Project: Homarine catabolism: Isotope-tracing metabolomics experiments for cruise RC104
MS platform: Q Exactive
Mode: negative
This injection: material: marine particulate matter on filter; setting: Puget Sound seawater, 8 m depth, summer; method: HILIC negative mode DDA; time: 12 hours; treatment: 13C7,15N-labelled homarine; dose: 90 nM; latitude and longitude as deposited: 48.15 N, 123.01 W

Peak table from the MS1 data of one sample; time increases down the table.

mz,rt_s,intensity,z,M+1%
61.0040,158,1.6e4,-,-
212.1239,158,1.2e4,-,-
228.9313,159,8.2e4,-,-
211.9115,159,3.6e4,-,-
212.2365,159,3.1e4,-,-
272.0183,159,2.1e4,-,-
118.9315,159,1.4e4,-,-
99.9244,161,6.3e4,-,-
246.9293,161,2.1e4,-,-
115.9194,161,1.6e4,-,-
168.9625,162,1.6e4,-,-
312.0108,162,1.5e4,-,-
118.9256,164,4.0e4,-,-
114.0184,164,3.6e4,-,-
173.0451,164,1.8e4,-,-
123.0188,164,1.6e4,-,-
156.0556,164,1.5e4,-,-
128.0341,164,1.3e4,-,-
94.9125,164,1.3e4,-,-
132.0191,164,1.2e4,-,-
250.0363,164,1.2e4,-,-
120.0554,165,9.1e4,-,-
121.0507,165,6.8e4,-,-
130.0398,165,6.8e4,-,-
134.0347,165,6.6e4,-,-
148.0505,165,5.8e4,-,-
131.0351,165,5.7e4,-,-
133.0507,165,5.6e4,-,-
171.0667,165,5.6e4,-,-
157.0509,165,5.5e4,-,-
118.0397,165,5.0e4,-,-
110.0347,165,4.9e4,-,-
159.0665,165,4.6e4,-,-
96.0554,165,4.5e4,-,-
147.0665,165,4.1e4,-,-
186.0776,165,3.9e4,-,-
212.0181,165,3.5e4,-,-
162.0662,165,3.0e4,-,-
121.0395,165,2.7e4,-,-
94.0285,165,2.6e4,-,-
198.0778,165,2.1e4,-,-
161.0822,165,1.9e4,-,-
185.0819,165,1.6e4,-,-
90.0084,165,1.5e4,-,-
177.0772,166,2.7e4,-,-
334.8957,166,1.8e4,-,-
160.0141,166,1.2e4,-,-
114.9328,167,5.5e4,-,-
133.0858,167,3.3e4,-,-
212.8763,167,1.3e4,-,-
76.9867,169,4.7e4,-,-
189.0172,169,1.6e4,-,-
61.0054,169,1.6e4,-,-
136.8905,169,1.4e4,-,-
61.0169,170,5.2e4,-,-
163.0615,170,4.9e4,-,-
134.8934,170,3.6e4,-,-
159.0666,170,3.3e4,-,-
113.0231,170,2.7e4,-,-
116.0241,170,1.7e4,-,-
265.1571,170,1.3e4,-,-
95.0601,170,1.3e4,-,-
136.0504,171,8.6e4,-,-
68.0128,171,7.2e4,-,-
111.0551,171,7.2e4,-,-
95.0237,171,5.5e4,-,-
122.0347,171,5.0e4,-,-
65.9972,171,4.6e4,-,-
93.0081,171,3.7e4,-,-
134.0712,171,3.2e4,-,-
173.0824,171,3.2e4,-,-
111.0187,171,2.9e4,-,-
135.0664,171,2.2e4,-,-
162.0775,171,2.1e4,-,-
67.0288,171,1.7e4,-,-
94.0033,171,1.7e4,-,-
165.0771,171,1.6e4,-,-
139.0501,171,1.4e4,-,-
135.0300,171,1.3e4,-,-
156.9954,171,1.2e4,-,-
125.0344,173,4.7e4,-,-
212.1324,173,3.4e4,-,-
182.0119,173,1.4e4,-,-
117.0544,174,2.0e4,-,-
152.0455,174,1.9e4,-,-
211.7862,174,1.6e4,-,-
96.9343,174,1.5e4,-,-
244.8742,174,1.3e4,-,-
157.0147,175,7.4e4,-,-
157.0510,175,3.0e4,-,-
195.9051,175,2.5e4,-,-
138.9093,175,2.3e4,-,-
61.0257,175,1.5e4,-,-
294.1789,175,1.2e4,-,-
211.2789,177,4.8e4,-,-
164.0342,177,2.3e4,-,-
160.9532,177,1.4e4,-,-
147.0188,177,1.3e4,-,-
61.0165,178,7.9e4,-,-
61.0168,179,8.4e4,-,-
74.9924,179,4.8e4,-,-
61.1149,180,8.8e4,-,-
211.9115,180,3.9e4,-,-
244.9054,180,3.0e4,-,-
61.0017,180,1.5e4,-,-
96.9761,181,6.8e4,-,-
152.9852,181,4.4e4,-,-
145.0508,183,8.5e4,-,-
68.0128,183,5.5e4,-,-
147.0665,183,3.6e4,-,-
171.0665,183,3.4e4,-,-
157.0507,183,2.4e4,-,-
61.0254,183,1.9e4,-,-
99.0438,183,1.3e4,-,-
204.9124,184,3.6e4,-,-
212.0253,184,1.8e4,-,-
207.9441,184,1.4e4,-,-
61.0023,184,1.3e4,-,-
141.0002,186,7.8e4,-,-
212.0166,186,3.9e4,-,-
236.1243,186,1.7e4,-,-
158.9553,186,1.6e4,-,-
127.0024,189,2.6e4,-,-
178.9020,191,1.8e4,-,-
297.1525,191,1.3e4,-,-
157.0507,191,1.2e4,-,-
61.0091,192,1.2e4,-,-
133.0507,193,8.6e4,-,-
131.0351,193,8.5e4,-,-
136.0504,193,8.4e4,-,-
163.0615,193,7.8e4,-,-
150.0661,193,7.4e4,-,-
148.0505,193,7.0e4,-,-
111.0550,193,6.6e4,-,-
96.0553,193,6.0e4,-,-
122.0347,193,5.6e4,-,-
147.0664,193,5.5e4,-,-
171.0667,193,5.4e4,-,-
107.0237,193,5.2e4,-,-
99.0186,193,4.8e4,-,-
157.0509,193,4.7e4,-,-
159.0665,193,4.7e4,-,-
144.0555,193,4.1e4,-,-
175.0616,193,4.1e4,-,-
186.0776,193,3.9e4,-,-
146.0712,193,3.5e4,-,-
66.0084,193,3.5e4,-,-
173.0822,193,3.1e4,-,-
172.0618,193,3.1e4,-,-
177.0772,193,3.0e4,-,-
108.0190,193,2.6e4,-,-
76.9867,193,2.4e4,-,-
116.0241,193,2.1e4,-,-
69.0081,193,2.0e4,-,-
165.0771,193,1.9e4,-,-
84.0271,193,1.6e4,-,-
127.0501,193,1.5e4,-,-
110.0428,193,1.5e4,-,-
121.0507,195,6.5e4,-,-
118.0398,195,5.2e4,-,-
61.0253,195,1.7e4,-,-
67.0288,196,1.4e4,-,-
85.9982,198,1.6e4,-,-
211.0664,198,1.2e4,-,-
61.1149,199,8.1e4,-,-
61.0166,199,5.6e4,-,-
95.9842,199,1.2e4,-,-
151.0059,201,1.9e4,-,-
61.1150,204,8.8e4,-,-
211.2787,204,4.8e4,-,-
74.9924,204,4.1e4,-,-
96.9835,204,2.1e4,-,-
122.0347,208,4.2e4,-,-
147.0662,208,3.8e4,-,-
157.0508,208,3.6e4,-,-
146.0712,208,3.2e4,-,-
196.9098,208,2.3e4,-,-
95.0601,208,1.4e4,-,-
207.9442,208,1.4e4,-,-
133.0395,208,1.2e4,-,-
78.9655,210,1.3e4,-,-
61.0167,211,8.4e4,-,-
147.0664,211,3.0e4,-,-
108.0554,211,2.8e4,-,-
145.0508,212,8.6e4,-,-
212.1225,212,1.5e4,-,-
132.0191,212,1.5e4,-,-
211.7863,212,1.3e4,-,-
147.0188,212,1.2e4,-,-
141.0002,213,6.7e4,-,-
215.0552,213,1.3e4,-,-
212.0183,214,3.3e4,-,-
153.0182,214,2.0e4,-,-
294.1788,214,1.4e4,-,-
128.0340,216,1.6e4,-,-
198.9536,216,1.3e4,-,-
92.0240,217,8.8e4,-,-
145.0508,217,7.2e4,-,-
143.0338,218,2.4e4,-,-
136.9902,220,6.3e4,-,-
